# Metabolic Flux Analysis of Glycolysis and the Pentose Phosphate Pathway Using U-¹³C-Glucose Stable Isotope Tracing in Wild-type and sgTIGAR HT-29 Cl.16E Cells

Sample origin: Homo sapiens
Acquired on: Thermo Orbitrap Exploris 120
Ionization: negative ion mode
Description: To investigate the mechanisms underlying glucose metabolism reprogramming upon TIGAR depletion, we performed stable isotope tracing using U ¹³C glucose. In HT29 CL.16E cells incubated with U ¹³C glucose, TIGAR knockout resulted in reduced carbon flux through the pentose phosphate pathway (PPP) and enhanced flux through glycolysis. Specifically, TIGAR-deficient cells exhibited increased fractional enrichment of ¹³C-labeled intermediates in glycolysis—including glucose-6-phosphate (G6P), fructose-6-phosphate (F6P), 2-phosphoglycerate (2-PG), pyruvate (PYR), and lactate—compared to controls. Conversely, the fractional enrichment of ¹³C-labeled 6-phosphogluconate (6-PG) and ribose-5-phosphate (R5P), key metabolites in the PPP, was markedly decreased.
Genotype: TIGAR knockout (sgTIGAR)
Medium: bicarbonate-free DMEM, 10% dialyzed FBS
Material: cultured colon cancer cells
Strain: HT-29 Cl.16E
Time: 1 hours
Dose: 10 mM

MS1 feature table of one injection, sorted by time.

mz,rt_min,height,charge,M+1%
688.0646,5.59,1.9e5,1,59
961.5654,5.59,1.8e5,-,-
203.0866,5.60,1.4e6,-,-
634.0762,5.60,1.3e6,1,18
96.9696,5.60,1.2e6,-,-
705.9996,5.60,1.0e6,1,28
271.9261,5.60,9.3e5,1,12
639.0473,5.60,8.9e5,2,46
684.0514,5.60,8.0e5,1,22
636.0829,5.60,7.8e5,1,17
112.0517,5.60,5.6e5,-,-
632.0691,5.60,4.6e5,1,56
130.0874,5.60,4.0e5,-,-
748.0151,5.60,4.0e5,1,27
116.0717,5.60,3.6e5,-,-
203.0230,5.60,3.3e5,-,-
202.0263,5.60,2.7e5,-,-
642.0571,5.60,2.6e5,1,59
306.5469,5.60,2.5e5,-,-
136.8917,5.60,2.5e5,-,-
617.0589,5.60,2.5e5,-,-
647.0343,5.60,2.3e5,2,68
224.0234,5.60,2.1e5,-,-
964.5695,5.60,2.1e5,1,43
658.0242,5.60,1.8e5,-,-
180.9000,5.60,1.7e5,-,-
114.0189,5.60,1.7e5,-,-
710.0612,5.60,6.8e5,1,40
201.0710,5.60,6.0e5,1,22
942.5866,5.60,3.7e5,2,74
814.0448,5.60,3.5e5,1,25
691.0394,5.60,3.3e5,-,-
956.5887,5.60,2.9e5,1,78
636.0437,5.60,2.8e5,2,64
172.0008,5.60,2.8e5,-,-
713.0344,5.60,2.7e5,-,-
194.0298,5.60,2.4e5,-,-
945.5958,5.60,2.2e5,2,108
656.0584,5.60,2.1e5,-,-
158.9391,5.60,1.8e5,-,-
111.0088,5.60,1.2e6,-,-
732.0409,5.60,8.8e5,-,-
196.0365,5.60,5.9e5,-,-
197.0399,5.60,5.7e5,-,-
160.0251,5.60,2.8e5,-,-
120.0316,5.60,2.6e5,-,-
399.9742,5.60,2.1e5,-,-
686.0146,5.60,2.0e5,-,-
231.0623,5.61,1.2e6,-,-
101.0244,5.61,5.9e5,1,14
167.0462,5.61,3.1e5,-,-
145.0143,5.61,2.3e5,-,-
194.9059,5.62,1.1e6,-,-
133.0143,5.62,1.1e6,-,-
146.9660,5.62,5.3e5,-,-
969.1056,5.62,1.8e5,1,48
195.9059,5.62,1.8e5,-,-
88.0404,5.62,2.8e5,-,-
217.0466,5.62,2.0e5,-,-
300.0490,5.63,1.1e6,1,11
403.0385,5.63,2.3e5,-,-
379.0860,5.63,3.6e5,-,-
759.1793,5.63,3.3e5,1,37
698.0585,5.63,2.9e5,1,25
703.0752,5.63,1.9e5,1,33
654.0946,5.64,1.2e6,1,28
659.1114,5.64,1.1e6,1,22
635.1224,5.64,8.6e5,-,-
636.1259,5.64,7.6e5,-,-
195.0331,5.64,7.0e5,-,-
197.0398,5.64,6.7e5,-,-
174.0407,5.64,5.8e5,-,-
676.0766,5.64,5.6e5,1,25
630.1057,5.64,5.1e5,-,-
631.1091,5.64,4.9e5,-,-
417.0292,5.64,4.2e5,1,16
70.2351,5.64,4.0e5,-,-
115.0222,5.64,4.0e5,-,-
649.0779,5.64,3.8e5,1,32
112.0121,5.64,3.7e5,-,-
391.0216,5.64,3.6e5,1,18
116.0256,5.64,3.5e5,-,-
194.0298,5.64,3.5e5,-,-
113.0155,5.64,3.4e5,-,-
173.0091,5.64,3.3e5,-,-
140.9868,5.64,3.2e5,-,-
70.7925,5.64,2.9e5,-,-
168.9812,5.64,2.9e5,-,-
319.0585,5.64,2.8e5,-,-
995.1444,5.64,2.7e5,1,61
87.0087,5.64,2.5e5,-,-
85.0043,5.64,2.5e5,-,-
114.0188,5.64,2.4e5,-,-
973.1623,5.64,2.2e5,1,39
74.0248,5.64,2.0e5,-,-
342.0720,5.64,2.0e5,-,-
416.9829,5.64,1.8e5,-,-
968.1462,5.64,1.8e5,1,38
335.0262,5.64,1.7e6,1,14
196.0365,5.64,1.1e6,-,-
396.0383,5.64,6.3e5,1,12
681.0934,5.64,4.3e5,1,26
138.9801,5.64,2.5e5,-,-
314.0417,5.64,2.3e5,-,-
220.0841,5.64,1.8e5,-,-
671.0598,5.64,1.8e5,1,41
422.0460,5.64,6.5e5,1,22
89.0244,5.64,6.3e5,-,-
115.0037,5.64,5.0e5,-,-
131.0350,5.64,2.4e5,-,-
444.0279,5.64,2.1e5,1,31
92.0345,5.64,2.1e5,-,-
174.0408,5.65,1.2e6,1,6
75.0088,5.65,3.0e5,-,-
156.0303,5.65,2.2e5,-,-
131.0259,5.65,1.9e5,-,-
130.0510,5.65,1.7e5,-,-
85.0295,5.66,4.3e5,1,13
103.0401,5.66,2.4e5,-,-
526.0309,5.66,1.7e5,-,-
116.9286,5.66,5.6e5,-,-
101.0244,5.66,3.1e5,-,-
232.0075,5.66,2.7e5,-,-
143.9915,5.66,2.2e5,-,-
146.9660,5.67,1.1e6,-,-
194.9059,5.67,1.0e6,-,-
168.0431,5.67,8.0e5,1,5
282.9578,5.67,2.9e5,-,-
243.0987,5.67,1.9e5,-,-
193.0264,5.68,1.3e6,-,-
196.0365,5.68,1.1e6,-,-
197.0399,5.68,7.2e5,-,-
417.9864,5.68,3.9e5,-,-
160.0251,5.68,3.9e5,-,-
112.0122,5.68,3.9e5,-,-
438.0198,5.68,2.1e5,-,-
260.8924,5.68,1.8e5,-,-
453.0182,5.68,7.4e5,-,-
168.9812,5.68,4.5e5,-,-
174.9467,5.68,2.9e5,-,-
416.0378,5.68,2.8e5,-,-
173.0091,5.68,2.6e5,-,-
336.0693,5.68,2.5e5,-,-
196.9761,5.68,2.1e5,-,-
124.0074,5.68,2.0e5,-,-
426.0128,5.69,1.2e6,1,17
550.9952,5.69,3.2e5,-,-
302.0518,5.69,2.6e5,-,-
338.9887,5.69,7.9e5,-,-
393.1086,5.69,5.7e5,-,-
264.9520,5.69,3.5e5,-,-
412.8697,5.69,1.4e6,1,14
260.9390,5.69,5.1e5,-,-
397.8897,5.69,4.6e5,-,-
308.9783,5.69,3.1e5,-,-
804.2180,5.69,3.1e5,-,-
247.0320,5.69,3.0e5,-,-
296.8823,5.69,2.3e5,-,-
191.0197,5.70,1.6e6,-,-
388.9445,5.70,5.1e5,-,-
416.8501,5.70,4.9e5,-,-
434.8518,5.70,3.7e5,-,-
290.9678,5.70,2.5e5,-,-
452.8017,5.70,1.7e5,-,-
80.9633,5.70,8.0e5,-,-
586.8541,5.70,5.4e5,-,-
232.9024,5.70,4.1e5,-,-
684.8308,5.70,3.3e5,-,-
412.8822,5.71,1.7e6,-,-
316.8690,5.71,1.7e6,-,-
201.0709,5.71,1.2e6,-,-
296.8948,5.71,9.4e5,-,-
610.7997,5.71,4.5e5,-,-
706.8126,5.71,3.9e5,-,-
211.0013,5.71,3.0e5,-,-
464.9676,5.71,2.6e5,-,-
300.9092,5.71,2.4e5,-,-
606.9820,5.71,2.1e5,-,-
634.7453,5.71,1.9e5,-,-
618.7851,5.71,1.8e5,-,-
488.8772,5.71,1.1e6,-,-
415.8450,5.71,9.0e5,-,-
178.9727,5.71,4.7e5,-,-
556.7866,5.71,3.9e5,-,-
521.9831,5.71,3.1e5,-,-
804.7896,5.71,3.1e5,-,-
420.8682,5.71,3.0e5,-,-
366.9908,5.71,2.5e5,-,-
554.7789,5.71,2.2e5,-,-
390.9003,5.72,1.9e6,-,-
254.9133,5.72,9.5e5,-,-
202.9323,5.72,6.8e5,-,-
416.8428,5.72,5.9e5,-,-
330.8794,5.72,4.8e5,-,-
318.9198,5.72,4.4e5,-,-
608.8359,5.72,3.7e5,-,-
160.9296,5.72,3.7e5,-,-
654.7634,5.72,3.4e5,-,-
258.9264,5.72,3.3e5,-,-
652.7559,5.72,2.4e5,-,-
